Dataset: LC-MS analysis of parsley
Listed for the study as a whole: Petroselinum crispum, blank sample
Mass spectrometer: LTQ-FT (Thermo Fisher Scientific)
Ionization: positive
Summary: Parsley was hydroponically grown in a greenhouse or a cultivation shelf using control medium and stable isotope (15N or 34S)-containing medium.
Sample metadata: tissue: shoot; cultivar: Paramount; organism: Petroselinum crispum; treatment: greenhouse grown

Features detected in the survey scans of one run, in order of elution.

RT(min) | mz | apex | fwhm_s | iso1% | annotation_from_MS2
66.93 | 818.436 | 1.7e4 | 55 | - |
66.93 | 1017.831 | 1.3e4 | 145 | - |
66.93 | 483.271 | 9.6e3 | 73 | - |
66.93 | 408.222 | 6.8e3 | 147 | - |
66.93 | 267.235 | 4.8e3 | 281 | - |
67.24 | 380.227 | 1.3e4 | 238 | - |
67.24 | 250.209 | 5.2e3 | 371 | - |
67.54 | 1017.082 | 8.9e3 | 147 | - |
67.54 | 360.237 | 4.1e3 | 220 | - |
67.54 | 325.213 | 3.9e3 | 184 | - |
67.84 | 988.504 | 1.6e5 | 73 | - |
67.84 | 237.087 | 6.0e3 | 407 | - |
68.15 | 448.258 | 8.9e3 | 202 | - |
68.15 | 249.097 | 5.2e3 | 184 | - |
68.45 | 1062.546 | 3.2e4 | 111 | - |
68.75 | 566.156 | 8.5e3 | 111 | - |
68.75 | 357.245 | 7.4e3 | 657 | - |
69.09 | 226.100 | 7.9e3 | 705 | - |
69.09 | 655.145 | 5.1e3 | 111 | - |
69.39 | 475.127 | 6.1e3 | 129 | - |
69.69 | 272.063 | 5.5e3 | 169 | - |
70.00 | 632.364 | 4.1e4 | 76 | - |
70.00 | 579.316 | 2.0e4 | 76 | - |
70.30 | 390.266 | 7.1e3 | 426 | - |
70.30 | 246.134 | 5.8e3 | 169 | - |
70.67 | 228.196 | 4.1e5 | 76 | - | C13H26NO2+
70.97 | 315.231 | 2.6e4 | 107 | - | C21H31O2+
70.97 | 378.212 | 4.5e3 | 131 | - |
71.54 | 355.233 | 6.2e3 | 92 | - |
71.83 | 363.293 | 7.8e3 | 151 | - |
72.08 | 172.170 | 8.3e3 | 121 | - |
72.38 | 283.205 | 1.2e4 | 138 | - |
72.68 | 425.267 | 1.8e4 | 219 | - |
73.26 | 504.316 | 5.2e5 | 66 | - |
73.26 | 266.232 | 3.6e5 | 65 | 14 |
73.26 | 249.206 | 2.8e5 | 65 | 16 |
73.26 | 615.406 | 7.7e4 | 83 | - |
73.26 | 271.188 | 4.1e4 | 83 | - |
73.76 | 253.085 | 1.2e7 | 48 | 19 |
73.76 | 184.090 | 2.0e4 | 457 | - |
74.32 | 259.180 | 2.5e5 | 70 | - |
74.92 | 392.287 | 1.1e4 | 1087 | - |
75.71 | 376.287 | 2.4e4 | 447 | - |
76.01 | 287.091 | 9.2e6 | 46 | 18 |
76.01 | 660.396 | 1.1e5 | 78 | - |
76.01 | 607.345 | 6.7e4 | 78 | - |
76.01 | 736.685 | 3.2e4 | 110 | - |
76.28 | 625.357 | 4.3e4 | 78 | - |
76.28 | 207.086 | 4.1e4 | 2658 | - |
76.28 | 279.159 | 7.7e3 | 188 | - |
76.54 | 225.097 | 6.4e4 | 3139 | - |
76.81 | 220.169 | 2.3e6 | 47 | 16 | C14H22NO+
78.24 | 209.117 | 3.0e6 | 64 | 14 | C12H17O3+
78.24 | 250.143 | 1.4e6 | 64 | - |
78.24 | 478.292 | 7.6e5 | 45 | - | C23H45NO7P+
78.24 | 194.093 | 7.0e5 | 45 | - |
79.39 | 759.569 | 1.3e4 | 175 | - |
79.69 | 478.292 | 1.2e6 | 72 | 27 |
79.69 | 301.215 | 4.6e4 | 71 | - |
79.98 | 485.286 | 2.2e4 | 126 | - |
79.98 | 172.169 | 5.4e3 | 143 | - |
80.28 | 344.270 | 8.6e3 | 124 | - |
80.58 | 224.186 | 9.1e3 | 509 | - |
80.58 | 250.209 | 8.9e3 | 178 | - |
81.18 | 353.268 | 1.7e5 | 90 | - |
81.18 | 515.321 | 1.1e5 | 71 | - |
81.49 | 207.159 | 8.4e3 | 423 | - |
82.07 | 520.339 | 2.3e6 | 68 | 29 | C26H50NO7P [M+H]+
82.07 | 315.194 | 1.0e4 | 68 | - |
82.38 | 193.086 | 1.8e5 | 51 | - |
82.38 | 565.156 | 1.1e5 | 86 | - | C26H29O14+
82.38 | 487.296 | 9.8e4 | 68 | 42 |
82.38 | 504.325 | 6.3e4 | 86 | - |
82.38 | 315.231 | 5.0e4 | 51 | - |
82.38 | 283.205 | 4.9e4 | 104 | - | C20H27O+
82.38 | 343.265 | 4.6e4 | 86 | - |
82.38 | 376.288 | 4.6e4 | 141 | - |
82.38 | 758.567 | 4.2e4 | 686 | 50 |
82.38 | 345.282 | 3.4e4 | 1266 | - |
82.38 | 359.261 | 2.3e4 | 472 | - |
82.38 | 607.166 | 1.9e4 | 86 | - |
82.38 | 301.215 | 1.8e4 | 86 | - |
82.38 | 850.024 | 1.4e4 | 104 | - |
82.62 | 784.429 | 8.3e4 | 86 | 43 |
82.62 | 341.250 | 4.5e4 | 512 | - |
82.62 | 678.474 | 1.5e4 | 120 | - |
83.23 | 373.237 | 3.5e6 | 50 | - | C23H33O4+
83.23 | 355.227 | 1.8e6 | 50 | - |
83.23 | 433.258 | 1.3e6 | 52 | - |
83.23 | 390.264 | 1.0e6 | 50 | - |
83.23 | 450.285 | 7.7e5 | 68 | - |
83.23 | 690.636 | 2.7e4 | 155 | - |
83.23 | 301.071 | 9.1e3 | 709 | - |
83.48 | 372.225 | 1.3e5 | 68 | - |
83.76 | 193.071 | 5.7e3 | 120 | - |
83.76 | 309.097 | 4.6e3 | 176 | - |
84.37 | 378.212 | 9.2e3 | 108 | - |
84.67 | 343.226 | 9.7e5 | 53 | - | C22H31O3+
84.67 | 380.226 | 4.8e3 | 90 | - |
85.25 | 860.503 | 2.5e4 | 55 | - |
85.87 | 480.308 | 8.8e4 | 90 | - | LPE 18:1, C23H46NO7P [M+H]+
85.87 | 283.263 | 4.7e3 | 88 | - |
86.17 | 279.158 | 6.0e3 | 161 | - |
86.45 | 301.107 | 1.3e6 | 52 | 19 |
86.45 | 249.205 | 8.5e4 | 89 | - |
86.45 | 700.427 | 3.5e4 | 106 | - |
86.45 | 346.285 | 7.1e3 | 321 | - |
87.04 | 496.339 | 2.2e6 | 67 | 27 | C24H51NO7P+
87.04 | 522.282 | 5.8e4 | 67 | - |
87.32 | 226.101 | 6.5e3 | 228 | - |
87.56 | 271.096 | 4.1e6 | 51 | 18 | C16H15O4+
87.89 | 550.336 | 9.9e3 | 400 | - |
87.89 | 172.169 | 6.7e3 | 230 | - |
88.48 | 764.543 | 9.1e3 | 164 | - |
88.48 | 681.163 | 7.1e3 | 491 | - |
89.38 | 658.415 | 1.0e5 | 73 | 37 |
89.38 | 297.242 | 8.9e3 | 165 | - |
89.38 | 283.263 | 5.6e3 | 532 | - |
89.69 | 522.355 | 1.9e5 | 73 | 29 | C26H53NO7P+
89.69 | 327.271 | 6.4e4 | 1204 | - |
89.69 | 461.293 | 3.1e4 | 54 | - |
89.69 | 784.578 | 1.3e4 | 222 | - |
90.29 | 478.318 | 2.0e4 | 91 | - |
90.29 | 480.159 | 7.4e3 | 257 | - |
90.29 | 747.515 | 6.9e3 | 350 | - |
90.29 | 364.233 | 6.8e3 | 476 | - |
90.60 | 485.288 | 1.9e4 | 167 | - |
90.90 | 357.204 | 6.9e4 | 56 | - |
91.23 | 328.274 | 1.4e4 | 1024 | - |
91.23 | 283.206 | 1.3e4 | 131 | - |
91.23 | 690.620 | 1.1e4 | 165 | - |
91.23 | 392.227 | 4.8e3 | 386 | - |
91.23 | 165.076 | 3.6e3 | 168 | - |
91.87 | 354.318 | 1.2e4 | 561 | - |
91.87 | 327.231 | 8.6e3 | 112 | - |
91.87 | 554.173 | 6.3e3 | 168 | - |
92.17 | 888.532 | 2.1e5 | 75 | 53 |
92.17 | 853.494 | 6.6e4 | 75 | 45 |
92.17 | 691.442 | 3.3e4 | 75 | - |
92.17 | 639.552 | 7.3e3 | 167 | - |
92.17 | 362.308 | 6.5e3 | 596 | - |
92.47 | 203.179 | 1.7e4 | 74 | - |
92.47 | 329.287 | 1.5e4 | 969 | - |
93.40 | 828.539 | 3.8e4 | 128 | 49 |
93.40 | 764.545 | 8.3e3 | 128 | - |
93.70 | 554.176 | 9.2e3 | 366 | - |
93.70 | 784.592 | 6.7e3 | 241 | - |
93.70 | 420.259 | 6.3e3 | 203 | - |
93.70 | 250.209 | 4.4e3 | 350 | - |
94.00 | 644.596 | 8.3e3 | 241 | - |
94.00 | 667.610 | 7.8e3 | 237 | - |
94.00 | 466.269 | 5.5e3 | 203 | - |
94.00 | 653.170 | 5.2e3 | 185 | - |
94.31 | 635.431 | 6.2e4 | 55 | - |
94.61 | 279.159 | 7.9e4 | 73 | - |
94.61 | 351.159 | 4.8e4 | 91 | - |
94.61 | 264.232 | 3.8e4 | 73 | - |
94.61 | 436.253 | 5.9e3 | 239 | - |
95.22 | 698.447 | 1.6e6 | 73 | 41 |
95.22 | 663.410 | 3.8e5 | 73 | 42 |
95.22 | 645.400 | 2.3e5 | 73 | 40 |
95.22 | 719.378 | 1.8e5 | 73 | 39 |
95.22 | 703.402 | 1.4e5 | 73 | 31 |
95.22 | 501.358 | 1.3e5 | 73 | - | C31H49O5+
95.22 | 454.264 | 5.2e3 | 164 | - |
95.82 | 287.091 | 3.2e4 | 91 | - |
96.12 | 371.222 | 7.9e5 | 55 | - | C23H31O4+
96.12 | 354.214 | 3.1e4 | 109 | - |
96.12 | 619.432 | 2.4e4 | 73 | - |
96.12 | 718.471 | 1.8e4 | 55 | - |
96.43 | 786.500 | 2.3e4 | 73 | - |
96.43 | 406.245 | 4.4e3 | 236 | - |
96.73 | 634.406 | 2.4e4 | 91 | - |
96.73 | 477.361 | 5.4e3 | 146 | - |
96.73 | 410.239 | 5.2e3 | 346 | - |
96.73 | 378.214 | 4.4e3 | 383 | - |
97.34 | 392.228 | 8.7e3 | 164 | - |
97.34 | 759.567 | 6.7e3 | 146 | - |
97.34 | 566.161 | 6.6e3 | 109 | - |
97.34 | 348.201 | 4.0e3 | 146 | - |
97.64 | 864.526 | 7.4e4 | 109 | 45 |
97.64 | 847.502 | 1.4e4 | 91 | - |
97.94 | 362.307 | 5.9e3 | 109 | - |
98.25 | 694.405 | 6.8e5 | 55 | - |
98.25 | 796.522 | 7.4e4 | 109 | 51 |
98.25 | 420.260 | 4.8e4 | 73 | - |
98.25 | 467.294 | 8.4e3 | 109 | - |
98.25 | 482.261 | 5.6e3 | 164 | - |
98.55 | 449.267 | 3.4e4 | 289 | - |
98.55 | 764.545 | 1.2e4 | 218 | - |
98.55 | 351.159 | 9.6e3 | 91 | - |
99.15 | 205.195 | 4.8e4 | 180 | - |
99.15 | 639.403 | 2.4e4 | 89 | - |
99.46 | 599.409 | 6.0e5 | 89 | 43 |
99.46 | 938.563 | 2.5e5 | 89 | 65 |
99.46 | 700.463 | 2.4e5 | 52 | 41 |
99.46 | 903.527 | 5.0e4 | 71 | - |
99.46 | 422.203 | 8.7e3 | 143 | - |
99.73 | 615.405 | 1.4e6 | 124 | 44 |
99.73 | 633.415 | 2.8e5 | 89 | 42 |
99.73 | 581.400 | 1.3e5 | 89 | 42 |
99.73 | 299.201 | 1.1e5 | 107 | - |
99.73 | 631.400 | 4.2e4 | 89 | - |
99.73 | 639.553 | 1.1e4 | 289 | - |
100.03 | 794.507 | 1.5e5 | 120 | 52 |
100.03 | 547.601 | 1.3e4 | 216 | - |
100.33 | 628.194 | 2.3e4 | 104 | - |
100.33 | 639.564 | 1.9e4 | 125 | - |
100.33 | 337.276 | 8.2e3 | 266 | - |
100.63 | 655.396 | 6.2e4 | 72 | 41 |
100.63 | 266.233 | 5.0e4 | 109 | - |
100.63 | 652.159 | 4.4e4 | 143 | - |
100.63 | 466.288 | 4.1e4 | 72 | - |
100.63 | 632.403 | 2.7e4 | 124 | - |
100.63 | 450.269 | 1.9e4 | 138 | - |
100.63 | 392.230 | 1.5e4 | 104 | - |
100.63 | 548.616 | 1.2e4 | 124 | - |
100.63 | 520.578 | 9.3e3 | 178 | - |
100.94 | 716.433 | 1.8e4 | 53 | - |
100.94 | 428.335 | 1.2e4 | 276 | - |
101.22 | 271.188 | 2.7e4 | 72 | - |
101.22 | 565.156 | 2.6e4 | 165 | - |
101.22 | 312.362 | 2.1e4 | 156 | - |
101.22 | 198.185 | 1.4e4 | 116 | - |
101.46 | 618.427 | 1.2e5 | 60 | - |
101.68 | 752.447 | 1.7e7 | 29 | 51 |
101.84 | 643.588 | 1.9e5 | 59 | 34 |
101.84 | 666.604 | 1.5e5 | 59 | 50 |
101.84 | 639.552 | 2.6e4 | 69 | - |
101.94 | 708.421 | 2.0e7 | 32 | 48 |
101.94 | 663.457 | 9.5e4 | 96 | - |
101.94 | 649.995 | 7.6e4 | 63 | - |
102.21 | 664.395 | 1.9e7 | 47 | - |
102.36 | 620.368 | 3.1e7 | 31 | 45 |
102.36 | 641.299 | 5.0e6 | 31 | 41 |
102.36 | 625.325 | 3.3e6 | 31 | - |
102.47 | 680.484 | 1.1e5 | 104 | 49 |
102.96 | 533.317 | 7.2e6 | 34 | - |
103.07 | 547.602 | 2.4e4 | 183 | - |
103.55 | 617.420 | 1.4e6 | 43 | 41 |
103.72 | 599.409 | 8.7e6 | 61 | 49 |
103.72 | 615.405 | 6.1e5 | 78 | 48 |
103.72 | 610.185 | 1.6e5 | 46 | - |
103.72 | 611.186 | 1.2e5 | 75 | - |
103.72 | 633.413 | 7.7e4 | 62 | - |
103.72 | 645.414 | 5.7e4 | 46 | - |
103.72 | 597.395 | 3.1e4 | 46 | - |
104.01 | 583.415 | 3.5e5 | 62 | 42 |
104.01 | 435.290 | 2.2e5 | 62 | 29 |
104.01 | 565.404 | 1.8e5 | 62 | - |
104.58 | 249.206 | 2.5e4 | 114 | - |
